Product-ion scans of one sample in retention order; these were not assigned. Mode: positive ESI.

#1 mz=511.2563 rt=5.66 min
50-100%: m/z 227.116
15-50%: m/z 229.157; 255.112; 283.108; 284.110
4-15%: m/z 191.057; 228.121; 255.023; 256.112; 281.075; 345.084; 364.124; 381.149; 511.249

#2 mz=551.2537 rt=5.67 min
50-100%: m/z 551.247
15-50%: m/z 139.058; 283.137; 295.113; 305.085; 323.093; 400.088; 420.154; 438.164; 439.164; 533.226
4-15%: m/z 130.065; 411.169; 426.512

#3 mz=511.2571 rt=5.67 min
50-100%: m/z 227.116; 255.112; 283.109
15-50%: m/z 130.063; 228.118; 256.119; 380.154
4-15%: m/z 189.128; 229.153; 284.113; 309.076; 381.158; 382.188; 421.124

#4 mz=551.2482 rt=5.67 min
50-100%: m/z 551.246
15-50%: m/z 438.164
4-15%: m/z 138.053; 188.103; 250.155; 263.075; 267.109; 323.095; 405.099; 420.152; 440.162; 509.071; 530.720; 533.238

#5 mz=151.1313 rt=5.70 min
50-100%: m/z 135.104
15-50%: m/z 134.096; 151.130
4-15%: m/z 106.068; 110.976; 112.029; 120.080; 121.085; 122.062; 132.006; 134.942; 136.108; 147.988; 149.041

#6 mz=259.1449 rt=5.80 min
50-100%: m/z 158.058; 204.099; 259.142
15-50%: m/z 111.081; 120.085; 136.949; 149.907; 167.024; 177.142; 183.090; 205.095; 211.105; 212.046; 244.114

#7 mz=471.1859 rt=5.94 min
50-100%: m/z 471.182
15-50%: m/z 213.074; 299.110
4-15%: m/z 189.060; 202.214; 230.150; 278.007; 281.093; 286.965; 307.082; 331.055; 381.146; 392.110; 408.040

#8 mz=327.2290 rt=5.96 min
50-100%: m/z 204.086
15-50%: m/z 129.148; 205.086; 206.086; 286.283; 327.225
4-15%: m/z 114.039; 116.052; 181.078; 185.097; 200.099; 250.061; 258.995; 285.279

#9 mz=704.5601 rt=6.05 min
50-100%: m/z 644.004
15-50%: m/z 169.158; 217.130; 337.997; 357.204; 496.084; 541.137; 563.538; 564.551; 681.538
4-15%: m/z 146.096; 473.103; 548.029; 645.020

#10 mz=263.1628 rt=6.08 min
50-100%: m/z 263.161
4-15%: m/z 105.034; 112.991; 130.067; 151.030; 155.041; 171.958; 197.982; 214.227; 219.170; 226.056; 248.069; 261.112; 261.138

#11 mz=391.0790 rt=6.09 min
50-100%: m/z 391.077
15-50%: m/z 130.077; 132.078; 149.022; 216.925; 248.070; 267.282; 311.954; 335.965; 348.653; 348.995; 363.099; 369.017; 370.026

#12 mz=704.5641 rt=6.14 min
50-100%: m/z 644.007
15-50%: m/z 436.171; 482.198; 508.398; 531.151; 563.532; 564.544; 655.191
4-15%: m/z 298.170; 344.378; 363.668; 462.018; 522.236; 645.008

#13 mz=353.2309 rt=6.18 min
50-100%: m/z 353.228
4-15%: m/z 119.954; 125.017; 171.019; 181.084; 185.108; 228.089; 271.125; 290.973; 294.942; 306.350; 319.221; 333.148; 335.217

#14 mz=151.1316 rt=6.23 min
50-100%: m/z 135.104
15-50%: m/z 134.096
4-15%: m/z 46.961; 107.069; 120.078; 134.070; 136.107; 151.132
0-4%: m/z 88.014; 103.057; 104.050; 121.083; 134.995; 146.993

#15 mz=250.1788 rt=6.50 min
50-100%: m/z 250.177
4-15%: m/z 141.032; 141.093; 156.982; 157.107; 167.040; 167.918; 177.010; 193.997; 202.959; 207.142; 208.948; 232.119; 237.981

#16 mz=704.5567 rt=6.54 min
50-100%: m/z 644.005
15-50%: m/z 229.787; 351.138; 355.157; 378.651; 446.221; 476.201; 495.384; 509.948; 537.615; 542.091; 563.539; 599.681; 645.006

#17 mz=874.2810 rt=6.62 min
50-100%: m/z 874.279
4-15%: m/z 250.183; 493.548; 534.869; 570.925; 601.505; 602.174; 615.183; 675.318; 721.223; 724.920; 763.194; 799.305; 872.270

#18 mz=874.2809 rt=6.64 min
50-100%: m/z 874.276
15-50%: m/z 872.283
4-15%: m/z 250.183; 423.222; 616.154; 648.175; 677.704; 682.933; 693.635; 721.203; 722.227; 776.325; 815.265; 816.266

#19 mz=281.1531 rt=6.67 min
50-100%: m/z 281.151
4-15%: m/z 150.090; 167.992; 179.071; 182.098; 184.964; 187.994; 199.028; 201.027; 237.085; 238.100; 244.932; 263.014; 267.090

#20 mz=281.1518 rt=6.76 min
50-100%: m/z 281.149
4-15%: m/z 149.019; 151.126; 183.099; 184.034; 198.975; 203.932; 212.011; 223.094; 228.101; 234.951; 247.249; 259.953; 263.201

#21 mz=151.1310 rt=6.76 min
50-100%: m/z 135.104
15-50%: m/z 134.096; 151.130
4-15%: m/z 94.060; 136.107
0-4%: m/z 90.976; 92.048; 104.051; 106.065; 115.055; 121.085; 131.997; 133.090; 149.116

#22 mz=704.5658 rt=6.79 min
50-100%: m/z 644.008
15-50%: m/z 262.975; 265.982; 295.192; 356.926; 478.878; 517.322; 563.469; 563.538; 564.552; 619.171; 632.164; 645.020; 685.959

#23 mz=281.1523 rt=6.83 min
50-100%: m/z 281.151
4-15%: m/z 103.950; 105.073; 136.919; 156.892; 164.031; 169.065; 185.059; 195.114; 196.097; 202.163; 256.968; 263.199; 279.092

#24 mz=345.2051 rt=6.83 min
50-100%: m/z 345.203
15-50%: m/z 343.182
4-15%: m/z 95.082; 163.083; 181.082; 184.983; 218.120; 232.987; 249.036; 270.123; 275.201; 276.036; 291.198; 293.120

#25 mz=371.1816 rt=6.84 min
50-100%: m/z 133.982; 145.021; 148.078; 167.071; 247.932; 259.203; 287.947; 289.939; 303.154; 313.027; 320.007; 328.993; 358.008; 371.180

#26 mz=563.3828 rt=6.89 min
50-100%: m/z 125.068; 177.002; 194.004; 239.038; 309.125; 327.201; 355.052; 366.993; 378.884; 429.988; 436.005; 459.126; 478.699; 516.602

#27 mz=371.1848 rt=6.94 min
50-100%: m/z 196.049; 209.112; 237.928; 242.943; 286.945; 311.952; 318.997; 327.199; 329.171; 338.999; 348.016; 349.008; 358.149; 369.089

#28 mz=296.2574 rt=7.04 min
50-100%: m/z 296.255
4-15%: m/z 121.103; 139.112; 147.118; 164.154; 172.870; 214.919; 238.122; 239.238; 241.051; 257.250; 277.211; 282.049; 286.095

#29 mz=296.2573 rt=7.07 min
50-100%: m/z 296.255
4-15%: m/z 111.995; 119.086; 150.034; 181.103; 218.878; 219.996; 243.182; 257.247; 264.054; 265.248; 268.135; 279.232; 283.064

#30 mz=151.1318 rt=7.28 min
50-100%: m/z 135.104
15-50%: m/z 120.081; 134.096; 151.131
4-15%: m/z 94.060; 105.059; 107.071; 122.082; 133.009; 136.108; 149.116
0-4%: m/z 122.029; 128.019; 132.006

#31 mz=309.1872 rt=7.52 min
50-100%: m/z 111.043; 130.888; 163.113; 163.146; 185.075; 189.071; 249.092; 249.158; 254.969; 275.194; 288.924; 293.174; 293.212; 307.201

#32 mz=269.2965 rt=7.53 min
50-100%: m/z 269.295
15-50%: m/z 130.160; 213.230
4-15%: m/z 122.091; 157.167; 188.923; 211.143
0-4%: m/z 128.942; 145.105; 146.012; 158.957; 161.012; 204.948; 214.230

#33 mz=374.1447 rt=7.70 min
50-100%: m/z 374.142
15-50%: m/z 138.063; 202.027; 244.078; 297.995; 316.099
4-15%: m/z 176.071; 204.015; 218.002; 245.088; 269.068; 333.195; 336.172; 356.272

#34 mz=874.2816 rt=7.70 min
50-100%: m/z 874.277
4-15%: m/z 253.091; 323.005; 442.299; 482.981; 519.311; 543.181; 615.155; 616.149; 688.785; 754.680; 774.247; 792.831; 872.279

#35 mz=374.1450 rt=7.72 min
50-100%: m/z 374.141
15-50%: m/z 138.066; 153.052; 202.027; 244.082
4-15%: m/z 139.065; 205.984; 316.100; 317.106; 319.996; 330.031; 347.180; 349.003; 359.295

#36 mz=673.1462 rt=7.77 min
50-100%: m/z 616.176; 646.124
15-50%: m/z 341.217; 556.152; 557.162; 587.104; 588.116; 589.121; 614.178; 615.182; 617.188; 631.151; 633.167; 673.142

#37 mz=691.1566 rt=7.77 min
50-100%: m/z 650.137
15-50%: m/z 527.149; 542.137; 614.169; 616.172; 651.139; 652.133; 653.132
4-15%: m/z 513.126; 591.113; 615.165; 617.168; 648.141; 669.139

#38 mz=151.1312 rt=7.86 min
50-100%: m/z 135.104
15-50%: m/z 134.096; 151.131
4-15%: m/z 106.065; 120.082; 136.107
0-4%: m/z 91.052; 107.070; 117.070; 122.060; 122.091; 123.060; 132.003; 148.122

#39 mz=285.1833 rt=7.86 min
50-100%: m/z 285.180
4-15%: m/z 99.020; 135.079; 171.108; 180.090; 185.132; 196.995; 197.138; 199.920; 241.951; 242.999; 268.308; 283.205; 283.312

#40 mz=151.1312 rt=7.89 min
50-100%: m/z 135.104
15-50%: m/z 134.097
4-15%: m/z 120.079; 136.107; 151.131
0-4%: m/z 93.070; 110.009; 121.026; 122.067; 126.048; 129.025; 130.997; 131.997; 149.061

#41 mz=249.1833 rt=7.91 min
50-100%: m/z 249.182
4-15%: m/z 99.046; 123.115; 141.150; 170.019; 184.980; 186.084; 199.031; 204.092; 205.102; 209.115; 212.107; 229.070; 247.171

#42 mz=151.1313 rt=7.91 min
50-100%: m/z 135.104
15-50%: m/z 134.097; 151.130
4-15%: m/z 110.974; 120.084; 136.104
0-4%: m/z 91.899; 103.053; 105.069; 106.065; 107.086; 118.072; 121.086; 139.091

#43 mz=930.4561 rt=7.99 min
50-100%: m/z 616.173; 617.176
15-50%: m/z 310.239; 614.177
4-15%: m/z 309.188; 391.981; 503.886; 615.193; 616.255; 618.186; 646.935; 704.602; 734.598; 836.014

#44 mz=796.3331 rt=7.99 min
50-100%: m/z 616.175; 617.175
15-50%: m/z 557.162; 558.156; 614.175; 618.180
4-15%: m/z 184.075; 571.215; 588.525; 617.034; 618.933; 622.035; 673.142; 700.129

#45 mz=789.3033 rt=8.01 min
50-100%: m/z 616.174
15-50%: m/z 437.189; 617.180
4-15%: m/z 555.179; 557.164; 558.157; 614.179; 615.177; 618.194; 619.182; 672.120; 700.136
0-4%: m/z 453.163; 454.075

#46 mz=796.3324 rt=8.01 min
50-100%: m/z 616.175
15-50%: m/z 617.173
4-15%: m/z 217.157; 330.201; 437.195; 438.193; 455.174; 481.945; 558.159; 594.231; 612.297; 614.186; 615.186; 728.123

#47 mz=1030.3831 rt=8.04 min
50-100%: m/z 616.173; 617.179
4-15%: m/z 184.080; 315.237; 357.197; 595.129; 614.163; 615.182; 618.178; 634.168; 635.188; 794.518; 861.023; 966.826

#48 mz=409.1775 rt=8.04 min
50-100%: m/z 212.015; 409.173
15-50%: m/z 179.966; 214.016; 222.012; 236.049; 238.047; 254.061; 256.061; 359.234; 373.103
4-15%: m/z 169.969; 212.052; 253.966

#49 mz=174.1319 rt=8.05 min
50-100%: m/z 174.131
4-15%: m/z 118.072; 132.006; 132.084; 136.112; 139.980; 153.012

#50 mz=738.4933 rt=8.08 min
50-100%: m/z 437.192
15-50%: m/z 324.283; 438.194; 439.198; 616.171; 644.009; 645.023; 672.124
4-15%: m/z 438.302; 544.927; 568.830; 572.653; 590.583; 700.143

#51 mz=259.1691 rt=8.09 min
50-100%: m/z 259.166
15-50%: m/z 144.090; 146.993; 158.926; 159.081; 191.085; 201.990; 217.168; 243.154
4-15%: m/z 121.066; 155.113; 219.112; 240.265; 252.126

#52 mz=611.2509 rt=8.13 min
50-100%: m/z 555.164
15-50%: m/z 341.202; 476.183; 556.169; 557.163; 611.246
4-15%: m/z 171.134; 204.094; 211.143; 258.278; 383.111; 402.164; 477.189; 513.081

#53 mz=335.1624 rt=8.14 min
50-100%: m/z 335.161
15-50%: m/z 333.198
4-15%: m/z 105.071; 135.082; 163.034; 177.008; 183.118; 191.143; 206.956; 250.955; 258.294; 287.090; 299.206; 319.212

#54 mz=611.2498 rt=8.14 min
50-100%: m/z 555.166; 557.162
15-50%: m/z 476.177; 477.176; 496.149; 497.155; 541.170; 556.170; 611.245
4-15%: m/z 229.188; 270.310; 317.949; 443.170; 511.603

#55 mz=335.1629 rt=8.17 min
50-100%: m/z 335.162
4-15%: m/z 135.120; 145.100; 151.003; 157.099; 211.154; 233.158; 236.240; 238.933; 279.150; 289.211; 297.180; 308.685; 333.252

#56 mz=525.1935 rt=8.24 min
50-100%: m/z 274.090
15-50%: m/z 139.135; 276.084
4-15%: m/z 140.141; 160.108; 244.077; 275.092; 292.099
0-4%: m/z 96.081; 138.123; 150.093; 172.112; 195.107; 397.040

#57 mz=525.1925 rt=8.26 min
50-100%: m/z 139.135; 274.091
15-50%: m/z 140.141; 172.116; 275.092
4-15%: m/z 171.022; 174.112; 254.112; 277.183; 298.930; 359.698; 364.979; 437.186; 500.986

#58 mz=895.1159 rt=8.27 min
50-100%: m/z 274.090
15-50%: m/z 139.135; 140.140; 275.091
4-15%: m/z 172.119; 360.046; 549.946; 616.171; 617.183; 636.760; 650.118; 689.391; 705.066; 846.317

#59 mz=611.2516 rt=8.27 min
50-100%: m/z 555.162
15-50%: m/z 359.216; 478.203; 498.151; 556.170; 557.159; 611.248
4-15%: m/z 339.161; 354.179; 361.238; 391.023; 400.263; 485.929; 504.037

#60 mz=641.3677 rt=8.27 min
50-100%: m/z 641.363
15-50%: m/z 465.330; 474.082; 639.168
4-15%: m/z 254.994; 324.068; 325.007; 341.219; 381.126; 390.135; 467.333; 494.915; 551.679; 639.344

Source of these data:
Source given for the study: mixed oral bacterial isolates
Instrument: maXis
Material: biofilm extract
Project: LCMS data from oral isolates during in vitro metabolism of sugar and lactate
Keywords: oral bacteria
MassIVE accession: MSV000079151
